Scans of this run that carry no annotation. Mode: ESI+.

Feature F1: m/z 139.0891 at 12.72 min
80.049 = 22
97.064 = 31
98.038 = 18
99.059 = 29
110.098 = 18
114.982 = 18
116.972 = 100

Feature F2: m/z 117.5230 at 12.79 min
116.973 = 100
117.019 = 15
117.960 = 30
117.975 = 33

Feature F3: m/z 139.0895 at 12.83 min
80.947 = 45
114.947 = 67
116.844 = 52
118.967 = 100
127.977 = 76
129.960 = 33
137.033 = 40

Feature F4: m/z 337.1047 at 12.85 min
90.067 = 10
119.947 = 11
123.119 = 13
162.904 = 13
170.083 = 16
173.094 = 9
202.879 = 14
261.230 = 14
269.870 = 11
277.912 = 10
296.129 = 16
311.824 = 15
312.999 = 11
337.104 = 100

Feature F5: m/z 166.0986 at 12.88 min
83.062 = 16
96.045 = 9
111.054 = 6
123.097 = 8
124.070 = 7
124.090 = 32
125.075 = 15
137.105 = 7
147.093 = 8
148.114 = 6
150.076 = 9
166.099 = 100

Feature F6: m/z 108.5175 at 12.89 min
95.515 = 100
99.498 = 65
99.512 = 70
108.517 = 78

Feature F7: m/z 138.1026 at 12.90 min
80.951 = 13
84.078 = 11
97.075 = 12
121.002 = 8
121.069 = 13
126.968 = 11
133.981 = 13
138.101 = 100

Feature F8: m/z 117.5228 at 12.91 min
76.931 = 61
78.920 = 33
94.944 = 69
112.957 = 100

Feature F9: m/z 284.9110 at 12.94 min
101.982 = 14
220.868 = 36
222.862 = 14
227.883 = 15
228.896 = 22
229.899 = 27
230.887 = 19
233.902 = 53
238.877 = 25
243.886 = 23
251.910 = 37
261.895 = 100
278.982 = 17
279.905 = 50

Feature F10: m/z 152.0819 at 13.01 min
112.095 = 10
125.085 = 14
135.057 = 18
135.092 = 14
152.079 = 100

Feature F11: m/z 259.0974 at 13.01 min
90.975 = 33
187.041 = 34
201.056 = 61
202.026 = 43
205.050 = 83
205.153 = 30
209.895 = 22
215.029 = 21
218.085 = 23
227.072 = 24
228.896 = 31
229.053 = 100
230.059 = 21
252.923 = 24

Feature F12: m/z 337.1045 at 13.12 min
80.949 = 9
168.118 = 9
184.166 = 13
184.885 = 13
212.081 = 8
212.119 = 8
233.007 = 9
253.985 = 9
295.855 = 13
298.093 = 10
308.680 = 12
334.157 = 11
335.212 = 12
337.105 = 100

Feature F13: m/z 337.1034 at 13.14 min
142.125 = 11
189.004 = 8
190.898 = 11
204.878 = 8
227.063 = 9
242.042 = 9
261.016 = 8
293.989 = 11
296.146 = 9
318.874 = 12
324.750 = 10
335.159 = 12
335.233 = 10
337.103 = 100

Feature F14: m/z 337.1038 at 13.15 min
152.985 = 9
160.035 = 9
184.887 = 8
218.862 = 5
258.888 = 8
318.958 = 14
323.180 = 9
335.142 = 9
335.188 = 22
335.223 = 9
335.259 = 12
337.103 = 100

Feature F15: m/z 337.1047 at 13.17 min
93.073 = 8
132.016 = 8
141.092 = 4
147.057 = 8
167.078 = 6
179.070 = 9
188.877 = 7
190.104 = 8
209.104 = 6
226.068 = 8
290.991 = 10
308.875 = 11
312.788 = 4
337.105 = 100

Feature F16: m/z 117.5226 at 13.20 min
116.970 = 100
117.067 = 24
117.962 = 14
117.979 = 45

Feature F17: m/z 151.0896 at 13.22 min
82.945 = 18
96.079 = 15
106.065 = 7
110.062 = 9
110.993 = 12
111.063 = 6
111.093 = 12
113.865 = 8
133.928 = 10
151.092 = 100

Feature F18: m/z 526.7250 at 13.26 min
80.947 = 14
90.976 = 9
181.987 = 9
190.902 = 100
192.903 = 8
201.039 = 12
205.168 = 11
208.912 = 33
219.945 = 10
224.916 = 10
482.734 = 10
501.022 = 11
523.567 = 9
524.863 = 11

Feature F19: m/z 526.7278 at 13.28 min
170.923 = 6
188.921 = 10
190.903 = 100
191.901 = 14
208.914 = 18
209.914 = 6
238.854 = 6
281.070 = 7
320.863 = 7
326.886 = 6
359.830 = 6
462.749 = 6
484.996 = 7
513.146 = 6

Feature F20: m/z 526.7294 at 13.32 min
129.055 = 8
190.903 = 100
191.903 = 14
192.897 = 6
208.916 = 26
231.930 = 7
251.127 = 8
379.416 = 6
390.833 = 6
410.986 = 6
446.719 = 8
455.927 = 6
524.363 = 6
524.595 = 6

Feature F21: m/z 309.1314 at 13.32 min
80.946 = 31
82.941 = 21
132.984 = 9
147.937 = 9
150.105 = 10
158.966 = 15
162.908 = 8
184.896 = 10
192.058 = 10
223.035 = 7
252.881 = 9
266.094 = 11
307.194 = 11
309.130 = 100

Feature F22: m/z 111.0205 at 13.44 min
77.036 = 6
88.005 = 22
89.007 = 13
97.009 = 100
98.007 = 6
100.009 = 11
102.956 = 6
106.015 = 61
107.014 = 6
109.019 = 14
111.019 = 18

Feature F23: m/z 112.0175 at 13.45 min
79.996 = 11
89.001 = 43
96.986 = 7
97.009 = 100
97.989 = 7
98.007 = 52
100.011 = 21
106.014 = 78
107.012 = 18
107.082 = 9
109.019 = 55
109.063 = 7
110.015 = 34
112.018 = 8

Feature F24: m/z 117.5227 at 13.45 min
74.938 = 100
76.936 = 92

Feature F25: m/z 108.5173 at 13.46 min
84.684 = 55
88.996 = 58
108.517 = 100

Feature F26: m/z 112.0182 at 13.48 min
79.000 = 14
88.005 = 17
89.003 = 15
97.009 = 100
98.008 = 75
99.005 = 8
99.076 = 8
100.014 = 9
100.947 = 5
101.011 = 5
106.015 = 84
107.011 = 52
109.017 = 9
110.012 = 13

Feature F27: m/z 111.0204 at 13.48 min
83.061 = 8
87.976 = 10
88.005 = 14
89.005 = 11
97.009 = 90
97.120 = 4
98.007 = 45
99.928 = 11
99.991 = 7
100.013 = 16
106.015 = 100
109.018 = 17
111.019 = 26

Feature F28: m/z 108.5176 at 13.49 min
74.938 = 43
106.015 = 100

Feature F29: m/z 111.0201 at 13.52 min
88.005 = 39
89.000 = 8
89.917 = 2
93.046 = 6
97.009 = 100
98.007 = 31
98.992 = 5
99.010 = 5
101.009 = 10
106.015 = 23
106.999 = 5
108.868 = 4
109.019 = 5

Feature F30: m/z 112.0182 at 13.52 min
88.005 = 27
89.001 = 5
96.894 = 4
97.010 = 100
98.007 = 46
99.007 = 4
99.038 = 5
100.010 = 14
101.012 = 5
106.015 = 48
107.012 = 21
109.021 = 26
109.990 = 6
110.018 = 6

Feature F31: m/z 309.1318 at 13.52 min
80.947 = 27
90.973 = 18
115.960 = 14
138.885 = 8
179.102 = 9
181.933 = 9
182.073 = 9
201.990 = 11
224.908 = 9
262.933 = 10
269.081 = 9
305.694 = 12
307.187 = 23
309.133 = 100

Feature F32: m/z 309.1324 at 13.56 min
80.949 = 19
107.974 = 7
137.060 = 7
179.148 = 5
209.124 = 5
226.070 = 5
241.113 = 5
252.154 = 5
266.979 = 5
267.095 = 4
268.303 = 5
273.101 = 6
290.228 = 5
309.128 = 100

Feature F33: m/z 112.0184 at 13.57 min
79.998 = 6
84.056 = 6
88.003 = 38
89.002 = 19
97.010 = 100
98.006 = 58
99.008 = 5
100.013 = 34
100.061 = 8
101.006 = 6
106.015 = 44
107.013 = 29
109.016 = 11
110.015 = 16

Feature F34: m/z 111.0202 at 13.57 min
88.001 = 19
97.010 = 100
98.007 = 14
99.978 = 9
100.010 = 14
100.936 = 3
101.002 = 7
106.015 = 24
106.997 = 7
107.013 = 13
109.018 = 6
111.021 = 17

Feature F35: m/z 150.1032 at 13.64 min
80.947 = 13
81.041 = 7
107.086 = 8
107.966 = 8
108.059 = 10
109.075 = 16
110.061 = 13
131.911 = 15
135.057 = 6
150.107 = 100

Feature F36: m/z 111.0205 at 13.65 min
78.997 = 8
79.997 = 4
88.005 = 27
89.002 = 5
92.005 = 5
93.067 = 4
97.010 = 100
98.007 = 18
100.018 = 11
101.012 = 6
106.015 = 36
106.050 = 6
107.013 = 10
111.018 = 13

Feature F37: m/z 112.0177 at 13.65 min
84.946 = 9
88.005 = 22
89.002 = 9
97.010 = 89
97.040 = 10
97.054 = 9
98.008 = 41
99.001 = 9
101.009 = 14
106.015 = 100
107.011 = 14
108.987 = 9
109.018 = 24
110.017 = 27

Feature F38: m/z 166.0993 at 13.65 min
80.947 = 12
83.060 = 15
112.996 = 12
120.983 = 12
124.079 = 16
125.082 = 19
138.103 = 5
148.055 = 8
148.093 = 13
149.071 = 13
149.106 = 8
164.021 = 5
166.099 = 100

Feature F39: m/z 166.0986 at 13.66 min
82.943 = 5
83.057 = 14
85.076 = 5
86.892 = 6
94.067 = 7
124.086 = 26
125.085 = 30
126.079 = 7
137.074 = 5
139.116 = 6
148.085 = 9
149.090 = 8
150.093 = 6
166.102 = 100

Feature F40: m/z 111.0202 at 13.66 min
78.998 = 5
88.006 = 26
89.003 = 6
93.041 = 7
97.010 = 100
99.007 = 7
100.011 = 9
100.943 = 5
101.949 = 3
106.013 = 33
106.092 = 3
107.011 = 19
109.021 = 43
111.017 = 12

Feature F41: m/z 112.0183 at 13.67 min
74.939 = 2
80.108 = 5
88.005 = 46
89.003 = 28
97.010 = 88
98.006 = 59
100.008 = 10
101.010 = 7
106.014 = 100
107.011 = 18
108.940 = 4
109.018 = 13
110.014 = 8

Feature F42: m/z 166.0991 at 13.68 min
82.068 = 3
83.057 = 10
84.043 = 8
107.062 = 5
109.072 = 3
124.037 = 5
124.087 = 28
125.082 = 12
126.099 = 6
147.093 = 4
148.086 = 5
166.102 = 100

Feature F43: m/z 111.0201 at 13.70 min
88.005 = 60
89.002 = 15
89.062 = 5
92.006 = 8
97.010 = 100
98.010 = 45
100.013 = 21
100.133 = 10
101.016 = 9
106.014 = 88
107.012 = 24
109.020 = 7
111.022 = 28

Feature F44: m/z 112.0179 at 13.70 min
75.937 = 6
88.003 = 20
88.032 = 5
89.001 = 5
97.009 = 100
98.007 = 32
99.006 = 6
100.012 = 7
102.954 = 6
106.014 = 52
107.012 = 6
108.016 = 6
109.019 = 11
110.016 = 17

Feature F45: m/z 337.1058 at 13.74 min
132.985 = 17
135.001 = 9
165.925 = 10
175.045 = 11
184.887 = 9
190.895 = 9
222.882 = 10
242.234 = 8
250.161 = 11
255.137 = 8
269.871 = 7
277.144 = 6
281.906 = 5
337.103 = 100

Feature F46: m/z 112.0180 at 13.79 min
88.004 = 36
96.858 = 8
97.010 = 100
98.006 = 40
98.105 = 5
100.015 = 10
101.025 = 6
101.947 = 5
106.013 = 50
107.016 = 17
108.014 = 9
109.019 = 11
110.015 = 30
112.018 = 18

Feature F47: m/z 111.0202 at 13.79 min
88.004 = 80
89.003 = 24
97.009 = 100
98.008 = 50
100.021 = 14
106.015 = 50
107.011 = 23
108.010 = 14
109.018 = 26

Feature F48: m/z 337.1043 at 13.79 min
119.953 = 7
125.135 = 9
168.034 = 9
182.899 = 8
210.997 = 10
218.934 = 9
219.105 = 12
271.108 = 10
272.843 = 10
276.049 = 8
295.198 = 16
302.800 = 8
335.171 = 7
337.100 = 100

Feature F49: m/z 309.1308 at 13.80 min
80.947 = 6
82.942 = 8
140.907 = 33
158.961 = 9
175.991 = 8
207.112 = 7
214.103 = 8
224.140 = 10
234.115 = 7
243.972 = 9
245.763 = 12
290.208 = 6
307.188 = 8
309.133 = 100

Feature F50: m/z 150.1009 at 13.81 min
80.933 = 5
80.948 = 15
81.079 = 11
82.945 = 12
107.058 = 8
110.086 = 16
123.067 = 5
123.971 = 7
132.041 = 11
133.076 = 15
134.071 = 9
150.102 = 100

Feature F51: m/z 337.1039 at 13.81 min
81.066 = 8
158.959 = 11
175.953 = 7
199.067 = 8
208.916 = 6
245.055 = 8
253.089 = 11
254.008 = 10
292.077 = 8
310.137 = 5
321.263 = 7
335.213 = 8
337.106 = 100

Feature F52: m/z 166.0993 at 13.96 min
79.057 = 23
80.947 = 12
83.058 = 18
85.080 = 14
108.050 = 12
124.086 = 93
125.081 = 17
126.080 = 32
139.067 = 28
148.085 = 45
149.081 = 17
166.098 = 100

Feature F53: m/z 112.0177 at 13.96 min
86.060 = 7
88.003 = 28
89.000 = 9
97.010 = 100
98.009 = 40
99.004 = 6
99.017 = 6
101.011 = 6
106.016 = 54
106.075 = 4
107.014 = 39
109.018 = 29
110.014 = 18
112.015 = 7

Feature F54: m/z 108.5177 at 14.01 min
93.724 = 100

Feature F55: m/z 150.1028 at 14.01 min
80.948 = 26
82.946 = 27
108.082 = 21
109.078 = 8
111.044 = 13
124.091 = 15
150.106 = 100

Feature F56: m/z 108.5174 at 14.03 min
99.515 = 71
108.516 = 100

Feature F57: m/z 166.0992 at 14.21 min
80.948 = 10
83.060 = 15
84.079 = 8
106.026 = 12
107.967 = 8
124.086 = 92
125.011 = 6
125.079 = 9
126.061 = 13
148.070 = 5
149.079 = 7
166.099 = 100

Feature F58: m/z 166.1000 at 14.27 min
82.945 = 23
83.061 = 17
85.041 = 19
121.075 = 10
123.090 = 11
124.086 = 100
125.071 = 21
125.093 = 15
131.077 = 19
137.967 = 10
148.084 = 52
149.078 = 24
150.072 = 28
166.102 = 97

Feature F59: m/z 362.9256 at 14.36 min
90.976 = 28
125.086 = 10
127.970 = 11
158.962 = 50
190.854 = 10
194.857 = 11
206.874 = 11
216.928 = 14
220.864 = 11
226.952 = 100
244.961 = 13
259.166 = 11
291.908 = 9
294.939 = 19

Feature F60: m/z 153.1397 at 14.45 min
82.056 = 6
84.055 = 4
107.055 = 12
110.070 = 6
111.077 = 6
111.092 = 16
113.023 = 10
116.142 = 6
124.088 = 6
125.058 = 5
134.062 = 7
135.084 = 6
153.141 = 100

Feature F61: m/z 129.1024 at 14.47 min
85.997 = 7
87.084 = 8
118.964 = 5
129.104 = 100

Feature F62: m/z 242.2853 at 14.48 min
80.949 = 8
90.978 = 18
106.948 = 12
107.965 = 13
128.955 = 11
143.967 = 11
158.962 = 29
160.881 = 10
184.889 = 25
186.104 = 13
224.089 = 9
242.288 = 100

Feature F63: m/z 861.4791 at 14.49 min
220.934 = 2
270.989 = 4
288.998 = 2
323.198 = 3
329.028 = 9
330.035 = 1
386.764 = 1
450.947 = 1
561.523 = 1
583.253 = 14
584.259 = 4
605.236 = 13
606.249 = 5
861.478 = 100

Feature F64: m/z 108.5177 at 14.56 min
92.048 = 100
98.949 = 100

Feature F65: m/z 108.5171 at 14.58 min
98.500 = 100

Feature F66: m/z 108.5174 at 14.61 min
87.004 = 100
89.003 = 61
96.996 = 91
98.007 = 91

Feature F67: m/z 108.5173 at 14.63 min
84.002 = 75
97.006 = 73
98.014 = 100

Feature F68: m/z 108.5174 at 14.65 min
78.999 = 7
87.004 = 34
88.007 = 7
92.948 = 6
96.014 = 8
97.009 = 51
97.947 = 7
98.014 = 100
100.019 = 6
105.015 = 7

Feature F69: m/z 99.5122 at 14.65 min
74.934 = 2
78.959 = 3
78.997 = 5
84.870 = 3
88.004 = 40
96.011 = 5
97.009 = 100
97.107 = 4
97.124 = 3
98.007 = 14

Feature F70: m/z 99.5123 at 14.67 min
74.937 = 4
76.932 = 3
78.999 = 3
87.004 = 9
88.004 = 49
89.002 = 6
96.010 = 11
97.009 = 100
97.063 = 3
98.007 = 24

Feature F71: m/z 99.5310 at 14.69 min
74.937 = 7
79.016 = 9
87.004 = 43
88.003 = 24
88.022 = 10
89.950 = 4
90.948 = 5
93.958 = 3
96.009 = 47
97.008 = 100
98.009 = 19

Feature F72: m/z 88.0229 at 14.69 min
77.998 = 96
86.093 = 100

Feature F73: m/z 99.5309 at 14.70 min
74.928 = 4
79.003 = 9
79.998 = 6
87.004 = 100
88.004 = 38
88.022 = 13
89.009 = 5
90.945 = 12
95.961 = 4
96.009 = 70
97.010 = 89
97.932 = 5
98.009 = 24

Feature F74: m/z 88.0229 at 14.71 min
74.935 = 29
78.001 = 100
86.005 = 91

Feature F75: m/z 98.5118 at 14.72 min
77.998 = 13
87.004 = 100
88.004 = 4
90.947 = 6
95.009 = 3
95.032 = 2
96.009 = 94
97.009 = 5

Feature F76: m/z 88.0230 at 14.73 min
74.939 = 14
78.002 = 40
86.006 = 100

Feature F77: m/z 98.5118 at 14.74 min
77.998 = 5
79.019 = 2
86.006 = 7
86.866 = 2
87.004 = 100
88.003 = 3
90.946 = 5
95.011 = 5
96.010 = 98
97.010 = 10

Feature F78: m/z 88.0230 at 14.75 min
77.940 = 13
77.996 = 35
81.958 = 16
85.927 = 16
86.005 = 100

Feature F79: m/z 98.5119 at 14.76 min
86.006 = 8
87.004 = 100
90.947 = 4
95.011 = 5
96.009 = 86
97.010 = 7

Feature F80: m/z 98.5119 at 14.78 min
78.000 = 3
86.009 = 3
87.004 = 100
88.954 = 5
90.947 = 6
95.013 = 4
96.009 = 75
97.011 = 7

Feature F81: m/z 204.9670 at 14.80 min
97.966 = 11
118.973 = 14
124.992 = 13
144.982 = 14
170.041 = 13
172.030 = 13
172.047 = 15
178.030 = 15
183.017 = 14
189.962 = 14
192.010 = 28
192.040 = 100
198.990 = 14
202.064 = 14

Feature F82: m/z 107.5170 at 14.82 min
77.001 = 19
85.946 = 23
86.005 = 100
95.012 = 62
95.032 = 17
95.102 = 9
96.008 = 27
97.006 = 17
99.000 = 14

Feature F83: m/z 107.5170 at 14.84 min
79.056 = 15
86.003 = 25
87.004 = 14
95.013 = 100
96.014 = 27
101.986 = 38
104.017 = 47
105.015 = 20

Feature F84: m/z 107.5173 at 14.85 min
82.980 = 30
86.007 = 100
92.058 = 24
95.013 = 99
104.016 = 29

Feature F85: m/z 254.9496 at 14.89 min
185.926 = 20
203.937 = 15
206.871 = 15
208.896 = 19
213.925 = 100
221.073 = 18
231.903 = 17
231.935 = 77
233.936 = 22
236.941 = 33
243.028 = 16
243.065 = 23
252.969 = 18
254.952 = 41

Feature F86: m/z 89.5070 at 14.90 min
87.004 = 100

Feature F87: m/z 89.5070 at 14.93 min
77.998 = 7
86.007 = 6
87.004 = 100

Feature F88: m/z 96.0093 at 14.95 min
77.041 = 5
77.999 = 6
82.998 = 6
85.005 = 6
86.007 = 6
87.004 = 100
88.950 = 4
90.943 = 5
96.010 = 44

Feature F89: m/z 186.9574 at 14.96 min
90.947 = 30
91.059 = 17
91.953 = 16
107.952 = 16
116.972 = 26
117.975 = 19
118.943 = 75
128.952 = 25
136.953 = 34
145.931 = 32
153.953 = 20
163.938 = 80
179.956 = 20
181.954 = 100

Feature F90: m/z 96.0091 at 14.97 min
77.998 = 12
86.005 = 6
87.003 = 100
88.003 = 10
90.949 = 5
94.066 = 4
96.011 = 19

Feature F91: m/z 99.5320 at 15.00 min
74.934 = 2
77.996 = 5
81.939 = 5
86.005 = 19
87.004 = 100
88.001 = 4
89.003 = 4
90.948 = 18
95.011 = 13
96.009 = 66
97.009 = 10
97.924 = 3
98.005 = 2

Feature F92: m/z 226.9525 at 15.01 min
108.959 = 14
114.970 = 29
118.943 = 35
128.063 = 23
128.948 = 14
145.930 = 20
161.974 = 22
163.941 = 60
174.984 = 16
181.950 = 100
184.969 = 30
186.956 = 20
204.969 = 55
213.052 = 17

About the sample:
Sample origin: Citrus sinensis
Acquired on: maXis 4G
Preparation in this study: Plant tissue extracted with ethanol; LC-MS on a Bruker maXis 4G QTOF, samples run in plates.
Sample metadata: health: Sick; genotype: rootstock: Sour Orange; material: Leaf; hlb disease rating: 4.5; strain: Parson Brown
Title: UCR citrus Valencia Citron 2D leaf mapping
